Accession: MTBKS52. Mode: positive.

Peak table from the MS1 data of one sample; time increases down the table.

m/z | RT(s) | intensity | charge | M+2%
566.555 | 862 | 2.1e1 | - | -
490.424 | 862 | 2.1e1 | - | -
510.496 | 862 | 1.2e1 | - | -
186.976 | 863 | 4.3e1 | - | -
539.188 | 863 | 2.7e1 | - | -
590.563 | 863 | 2.2e1 | - | -
100.011 | 863 | 2.0e1 | - | -
484.473 | 863 | 9.1e0 | - | -
284.907 | 864 | 2.1e1 | - | -
506.457 | 864 | 1.9e1 | - | -
313.892 | 864 | 1.1e1 | - | -
167.979 | 864 | 9.5e0 | - | -
562.520 | 864 | 2.5e1 | - | -
494.476 | 864 | 2.3e1 | - | -
662.646 | 864 | 1.1e1 | - | -
178.991 | 864 | 1.0e1 | - | -
478.443 | 865 | 2.4e1 | - | -
138.974 | 865 | 1.8e1 | - | -
117.955 | 865 | 1.1e1 | - | -
642.585 | 865 | 9.1e0 | - | -
596.606 | 865 | 1.6e1 | - | -
244.886 | 865 | 1.2e1 | - | -
100.962 | 865 | 1.0e1 | - | -
141.956 | 866 | 2.8e1 | - | -
311.249 | 866 | 2.5e1 | - | -
114.008 | 866 | 1.2e1 | - | -
553.547 | 866 | 1.1e1 | - | -
113.512 | 866 | 9.1e0 | - | -
518.462 | 866 | 2.5e1 | - | -
592.572 | 866 | 2.5e1 | 1 | -
506.258 | 866 | 2.2e1 | - | -
618.585 | 866 | 2.1e1 | - | -
443.328 | 867 | 2.8e1 | - | -
646.616 | 867 | 1.3e1 | - | -
516.452 | 867 | 1.2e1 | - | -
628.568 | 867 | 1.0e1 | - | -
223.987 | 868 | 4.4e1 | - | -
480.445 | 868 | 3.5e1 | - | -
468.447 | 868 | 2.5e1 | - | -
550.531 | 868 | 2.1e1 | - | -
448.249 | 868 | 2.0e1 | - | -
634.617 | 868 | 1.8e1 | - | -
522.489 | 868 | 1.8e1 | - | -
531.370 | 868 | 1.0e1 | - | -
137.963 | 868 | 1.0e1 | - | -
622.634 | 868 | 1.6e1 | - | -
184.985 | 869 | 6.3e1 | - | -
140.992 | 869 | 4.1e1 | - | -
466.265 | 869 | 2.1e1 | - | -
101.504 | 869 | 1.6e1 | - | -
536.496 | 869 | 1.5e1 | - | -
512.522 | 869 | 1.5e1 | - | -
143.065 | 869 | 1.2e1 | - | -
523.499 | 869 | 1.1e1 | - | -
243.883 | 869 | 5.1e1 | - | -
560.510 | 869 | 1.6e1 | - | -
156.988 | 869 | 1.2e1 | - | -
355.276 | 870 | 2.0e1 | - | -
632.592 | 870 | 1.4e1 | - | -
492.453 | 871 | 3.0e1 | - | -
578.549 | 871 | 2.3e1 | - | -
540.549 | 871 | 1.9e1 | - | -
562.529 | 871 | 1.8e1 | - | -
582.583 | 871 | 1.8e1 | - | -
271.091 | 872 | 2.0e1 | - | -
493.452 | 872 | 1.9e1 | - | -
284.911 | 872 | 1.8e1 | - | -
518.459 | 872 | 2.2e1 | - | -
678.681 | 872 | 1.5e1 | - | -
113.962 | 872 | 1.2e1 | - | -
516.448 | 872 | 1.1e1 | - | -
443.328 | 872 | 9.1e0 | - | -
537.171 | 872 | 8.1e0 | - | -
564.540 | 873 | 3.1e1 | - | -
649.648 | 873 | 9.1e0 | - | -
157.080 | 873 | 3.0e1 | - | -
466.419 | 873 | 2.5e1 | - | -
482.460 | 874 | 2.5e1 | - | -
526.524 | 874 | 2.2e1 | - | -
454.428 | 874 | 2.1e1 | - | -
646.607 | 874 | 1.5e1 | - | -
137.966 | 874 | 1.3e1 | - | -
456.452 | 874 | 1.2e1 | - | -
186.981 | 874 | 3.1e1 | - | -
145.951 | 874 | 2.9e1 | - | -
495.471 | 874 | 1.6e1 | - | -
413.260 | 874 | 1.1e1 | - | -
483.282 | 874 | 9.1e0 | - | -
621.618 | 874 | 8.6e0 | - | -
544.451 | 875 | 1.0e1 | - | -
480.452 | 875 | 3.3e1 | - | -
138.977 | 875 | 2.8e1 | - | -
580.571 | 875 | 2.4e1 | - | -
571.455 | 875 | 1.2e1 | - | -
447.249 | 876 | 6.5e1 | - | -
632.602 | 876 | 2.5e1 | - | -
498.497 | 876 | 2.0e1 | - | -
158.959 | 876 | 1.2e1 | - | -
646.623 | 876 | 2.3e1 | - | -
110.016 | 876 | 1.9e1 | - | -
101.070 | 877 | 3.5e1 | - | -
592.573 | 877 | 2.9e1 | - | -
464.422 | 877 | 1.6e1 | - | -
578.557 | 877 | 2.9e1 | - | -
658.626 | 877 | 1.7e1 | - | -
523.502 | 877 | 1.4e1 | - | -
614.530 | 877 | 1.3e1 | - | -
521.475 | 877 | 1.1e1 | - | -
608.602 | 878 | 3.0e1 | - | -
468.459 | 878 | 2.3e1 | - | -
546.490 | 878 | 2.2e1 | - | -
101.006 | 878 | 1.4e1 | - | -
479.430 | 878 | 1.1e1 | - | -
597.595 | 878 | 1.1e1 | - | -
530.448 | 878 | 1.0e1 | - | -
505.246 | 878 | 6.8e1 | - | -
140.994 | 878 | 3.8e1 | - | -
548.510 | 878 | 2.8e1 | - | -
518.458 | 878 | 2.6e1 | - | -
512.500 | 878 | 2.3e1 | - | -
100.013 | 878 | 1.8e1 | - | -
689.669 | 878 | 9.0e0 | - | -
243.880 | 879 | 5.4e1 | - | -
520.485 | 879 | 3.5e1 | - | -
508.476 | 879 | 2.8e1 | - | -
534.498 | 879 | 2.6e1 | - | -
137.958 | 879 | 1.3e1 | - | -
114.014 | 879 | 1.2e1 | - | -
314.275 | 879 | 1.1e1 | - | -
539.188 | 879 | 2.6e1 | - | -
582.593 | 879 | 1.8e1 | - | -
660.630 | 879 | 1.8e1 | - | -
144.979 | 879 | 1.6e1 | - | -
758.566 | 879 | 1.4e1 | - | -
447.240 | 880 | 6.7e1 | - | -
622.617 | 880 | 2.9e1 | - | -
495.480 | 880 | 1.9e1 | - | -
609.606 | 880 | 1.6e1 | - | -
551.532 | 880 | 9.1e0 | - | -
468.450 | 880 | 3.2e1 | - | -
676.657 | 880 | 1.9e1 | - | -
715.182 | 880 | 9.1e0 | - | -
552.537 | 881 | 2.9e1 | - | -
270.093 | 881 | 1.5e1 | - | -
565.548 | 881 | 1.5e1 | - | -
115.965 | 881 | 2.5e1 | - | -
654.327 | 881 | 1.8e1 | - | -
158.964 | 881 | 1.6e1 | - | -
428.423 | 881 | 1.0e1 | - | -
101.968 | 881 | 1.0e1 | - | -
618.600 | 882 | 3.2e1 | - | -
604.569 | 882 | 2.8e1 | - | -
526.518 | 882 | 2.3e1 | - | -
558.488 | 882 | 1.6e1 | - | -
607.587 | 882 | 1.5e1 | - | -
659.279 | 882 | 3.5e1 | - | -
245.881 | 882 | 2.8e1 | - | -
568.562 | 882 | 2.7e1 | - | -
648.631 | 882 | 1.8e1 | - | -
101.504 | 882 | 1.2e1 | - | -
302.976 | 882 | 8.7e0 | - | -
140.990 | 883 | 4.3e1 | - | -
487.376 | 883 | 1.0e1 | - | -
507.261 | 883 | 3.9e1 | - | -
560.507 | 883 | 2.5e1 | - | -
630.590 | 883 | 2.2e1 | - | -
484.474 | 883 | 2.1e1 | - | -
602.544 | 883 | 1.8e1 | - | -
662.641 | 883 | 1.7e1 | - | -
138.977 | 883 | 1.5e1 | - | -
589.556 | 883 | 1.0e1 | - | -
100.010 | 884 | 1.9e1 | - | -
498.491 | 884 | 1.7e1 | - | -
629.591 | 884 | 9.1e0 | - | -
538.518 | 884 | 3.2e1 | - | -
562.522 | 884 | 2.9e1 | - | -
648.646 | 884 | 2.0e1 | - | -
563.523 | 884 | 1.8e1 | - | -
117.957 | 884 | 9.1e0 | - | -
520.473 | 885 | 3.5e1 | - | -
518.472 | 885 | 2.5e1 | - | -
600.546 | 885 | 1.7e1 | - | -
448.247 | 885 | 1.4e1 | - | -
243.885 | 885 | 5.8e1 | - | -
564.537 | 885 | 3.5e1 | - | -
554.560 | 885 | 2.4e1 | - | -
644.608 | 885 | 2.0e1 | - | -
555.543 | 885 | 1.4e1 | - | -
546.486 | 886 | 3.2e1 | - | -
660.643 | 886 | 2.7e1 | 1 | -
142.990 | 886 | 2.2e1 | - | -
539.187 | 886 | 1.6e1 | - | -
223.986 | 886 | 4.0e1 | - | -
496.476 | 886 | 3.6e1 | - | -
616.563 | 886 | 2.0e1 | - | -
640.581 | 886 | 1.6e1 | - | -
540.538 | 887 | 3.0e1 | - | -
482.464 | 887 | 2.9e1 | - | -
521.487 | 887 | 2.0e1 | - | -
577.534 | 887 | 1.8e1 | - | -
158.964 | 887 | 1.6e1 | - | -
674.651 | 887 | 1.4e1 | - | -
450.395 | 887 | 1.3e1 | - | -
113.965 | 887 | 1.1e1 | - | -
101.007 | 887 | 1.0e1 | - | -
154.967 | 887 | 9.1e0 | - | -
506.466 | 887 | 3.9e1 | 1 | -
494.461 | 887 | 3.8e1 | - | -
413.261 | 887 | 1.2e1 | - | -
548.508 | 888 | 4.1e1 | - | -
622.610 | 888 | 2.7e1 | - | -
484.486 | 888 | 2.4e1 | - | -
101.505 | 888 | 1.1e1 | - | -
625.621 | 888 | 9.3e0 | - | -
447.237 | 888 | 3.3e1 | - | -
647.628 | 888 | 1.3e1 | - | -
438.404 | 888 | 1.1e1 | - | -
485.483 | 888 | 1.0e1 | - | -
563.543 | 889 | 1.7e1 | - | -
666.646 | 889 | 1.3e1 | - | -
677.679 | 889 | 9.1e0 | - | -
492.448 | 889 | 3.1e1 | - | -
478.435 | 889 | 2.2e1 | - | -
511.498 | 889 | 2.1e1 | - | -
572.498 | 889 | 2.0e1 | - | -
568.571 | 890 | 2.8e1 | - | -
595.602 | 890 | 1.9e1 | - | -
142.987 | 890 | 1.8e1 | - | -
143.067 | 890 | 1.1e1 | - | -
524.508 | 890 | 3.8e1 | - | -
574.520 | 890 | 3.2e1 | - | -
648.629 | 890 | 2.8e1 | - | -
504.447 | 890 | 2.6e1 | - | -
567.569 | 890 | 1.9e1 | - | -
586.531 | 890 | 1.9e1 | - | -
452.401 | 890 | 1.6e1 | - | -
506.248 | 890 | 1.0e1 | - | -
564.543 | 891 | 4.6e1 | - | -
510.490 | 891 | 3.3e1 | - | -
606.588 | 891 | 2.9e1 | - | -
582.574 | 891 | 2.7e1 | - | -
712.632 | 891 | 8.1e0 | - | -
223.985 | 892 | 5.0e1 | - | -
566.546 | 892 | 3.4e1 | - | -
466.433 | 892 | 2.5e1 | - | -
516.456 | 892 | 2.0e1 | - | -
607.600 | 892 | 2.0e1 | - | -
183.964 | 892 | 1.1e1 | - | -
554.548 | 892 | 2.9e1 | - | -
241.884 | 892 | 2.4e1 | - | -
558.482 | 892 | 2.0e1 | - | -
533.470 | 892 | 2.0e1 | - | -
698.648 | 892 | 8.2e0 | - | -
507.265 | 893 | 5.2e1 | - | -
480.449 | 893 | 3.9e1 | 1 | -
482.472 | 893 | 3.8e1 | - | -
468.445 | 893 | 3.2e1 | - | -
470.459 | 893 | 2.6e1 | - | -
672.650 | 893 | 1.7e1 | - | -
244.878 | 893 | 9.1e0 | - | -
696.596 | 893 | 8.3e0 | - | -
624.624 | 893 | 3.0e1 | - | -
596.584 | 893 | 2.8e1 | - | -
662.644 | 893 | 2.1e1 | - | -
140.994 | 894 | 5.6e1 | - | -
588.528 | 894 | 2.9e1 | - | -
284.909 | 894 | 2.8e1 | - | -
551.544 | 894 | 2.0e1 | - | -
137.961 | 894 | 1.5e1 | - | -
678.689 | 894 | 1.5e1 | - | -
603.555 | 894 | 1.5e1 | - | -
147.948 | 894 | 1.1e1 | - | -
534.497 | 894 | 3.9e1 | - | -
565.541 | 894 | 2.7e1 | - | -
504.454 | 894 | 2.5e1 | - | -
523.499 | 894 | 1.9e1 | - | -
467.430 | 894 | 1.2e1 | - | -
482.458 | 895 | 4.4e1 | - | -
142.991 | 895 | 2.3e1 | - | -
555.560 | 895 | 1.2e1 | - | -
456.451 | 896 | 2.1e1 | - | -
507.459 | 896 | 2.0e1 | - | -
571.468 | 896 | 1.1e1 | - | -
144.982 | 896 | 3.4e1 | - | -
638.638 | 896 | 2.8e1 | - | -
563.526 | 896 | 2.8e1 | - | -
684.638 | 896 | 1.7e1 | - | -
700.666 | 896 | 1.5e1 | - | -
247.875 | 896 | 9.1e0 | - | -
566.554 | 897 | 4.5e1 | - | -
496.474 | 897 | 4.1e1 | - | -
632.606 | 897 | 3.1e1 | - | -
497.489 | 897 | 1.7e1 | - | -
572.513 | 897 | 2.7e1 | - | -
110.015 | 897 | 1.6e1 | - | -
647.431 | 898 | 1.8e1 | - | -
649.635 | 898 | 1.6e1 | - | -
545.471 | 898 | 1.2e1 | - | -
522.500 | 898 | 5.6e1 | - | -
536.514 | 898 | 5.1e1 | - | -
506.467 | 898 | 4.8e1 | - | -
520.481 | 898 | 4.7e1 | - | -
481.444 | 898 | 2.0e1 | - | -
505.460 | 898 | 1.1e1 | - | -
620.607 | 899 | 4.7e1 | - | -
142.988 | 899 | 4.2e1 | - | -
145.953 | 899 | 3.7e1 | - | -
646.626 | 899 | 3.5e1 | - | -
604.570 | 899 | 3.5e1 | - | -
623.613 | 899 | 2.1e1 | - | -
633.602 | 899 | 1.9e1 | - | -
156.988 | 899 | 1.2e1 | - | -
594.585 | 899 | 4.6e1 | - | -
648.626 | 899 | 3.3e1 | - | -
610.600 | 899 | 3.2e1 | - | -
549.520 | 899 | 2.7e1 | - | -
630.585 | 899 | 2.6e1 | - | -
672.632 | 899 | 1.8e1 | - | -
691.674 | 899 | 1.3e1 | - | -
562.531 | 900 | 4.4e1 | - | -
313.269 | 900 | 2.9e1 | - | -
561.510 | 900 | 2.0e1 | - | -
540.534 | 900 | 3.9e1 | - | -
596.605 | 900 | 3.5e1 | - | -
658.603 | 900 | 3.0e1 | - | -
586.514 | 900 | 2.6e1 | - | -
456.448 | 900 | 2.2e1 | - | -
621.597 | 900 | 2.2e1 | - | -
674.643 | 900 | 1.9e1 | - | -
648.425 | 900 | 9.1e0 | - | -
112.515 | 901 | 6.0e1 | - | -
550.526 | 901 | 5.8e1 | 1 | -
480.457 | 901 | 3.4e1 | - | -
565.556 | 901 | 2.7e1 | - | -
101.505 | 901 | 2.7e1 | - | -
628.566 | 901 | 2.1e1 | - | -
589.543 | 901 | 2.0e1 | - | -
728.678 | 901 | 9.1e0 | - | -
111.775 | 901 | 8.2e0 | - | -
182.961 | 901 | 6.2e1 | - | -
576.542 | 901 | 4.9e1 | - | -
313.261 | 901 | 2.5e1 | - | -
495.469 | 901 | 2.0e1 | - | -
114.010 | 901 | 1.7e1 | - | -
514.541 | 901 | 1.7e1 | - | -
102.505 | 901 | 1.0e1 | - | -
507.264 | 902 | 4.4e1 | - | -
574.524 | 902 | 3.3e1 | - | -
516.449 | 902 | 2.3e1 | - | -
156.991 | 902 | 1.9e1 | - | -
183.964 | 902 | 1.9e1 | - | -
117.957 | 902 | 1.8e1 | - | -
584.593 | 902 | 1.8e1 | - | -
601.553 | 902 | 1.7e1 | - | -
671.628 | 902 | 1.3e1 | - | -
511.499 | 902 | 2.7e1 | - | -
146.980 | 902 | 2.0e1 | - | -
490.438 | 902 | 1.9e1 | - | -
453.771 | 902 | 1.8e1 | - | -
592.571 | 903 | 5.4e1 | - | -
482.457 | 903 | 4.5e1 | - | -
624.634 | 903 | 3.5e1 | - | -
509.481 | 903 | 3.0e1 | - | -
609.607 | 903 | 2.6e1 | - | -
649.636 | 903 | 2.3e1 | - | -
603.558 | 903 | 2.1e1 | - | -
629.570 | 903 | 1.2e1 | - | -
534.497 | 903 | 5.8e1 | - | -
564.540 | 903 | 5.5e1 | - | -
634.620 | 903 | 3.9e1 | - | -
646.612 | 903 | 3.5e1 | - | -
658.630 | 903 | 2.5e1 | - | -
521.482 | 903 | 2.4e1 | - | -
547.487 | 903 | 2.4e1 | - | -
583.606 | 903 | 1.5e1 | - | -
101.964 | 903 | 1.1e1 | - | -
524.513 | 904 | 5.5e1 | - | -
606.584 | 904 | 5.4e1 | - | -
512.506 | 904 | 4.4e1 | - | -
622.608 | 904 | 4.2e1 | - | -
484.471 | 904 | 2.9e1 | - | -
628.578 | 904 | 2.0e1 | - | -
686.639 | 904 | 2.0e1 | - | -
665.652 | 904 | 1.9e1 | - | -
663.634 | 904 | 1.6e1 | - | -
531.407 | 904 | 1.2e1 | - | -
578.553 | 904 | 5.6e1 | - | -
620.595 | 904 | 4.6e1 | - | -
530.462 | 904 | 2.0e1 | - | -
533.488 | 904 | 2.0e1 | - | -
103.957 | 904 | 1.5e1 | - | -
557.470 | 904 | 1.4e1 | - | -
716.701 | 904 | 1.4e1 | - | -
795.533 | 904 | 9.1e0 | - | -
602.553 | 905 | 4.1e1 | - | -
636.640 | 905 | 4.0e1 | - | -
598.486 | 905 | 3.4e1 | - | -
504.444 | 905 | 2.8e1 | - | -
470.458 | 905 | 2.5e1 | - | -
758.551 | 905 | 2.1e1 | - | -
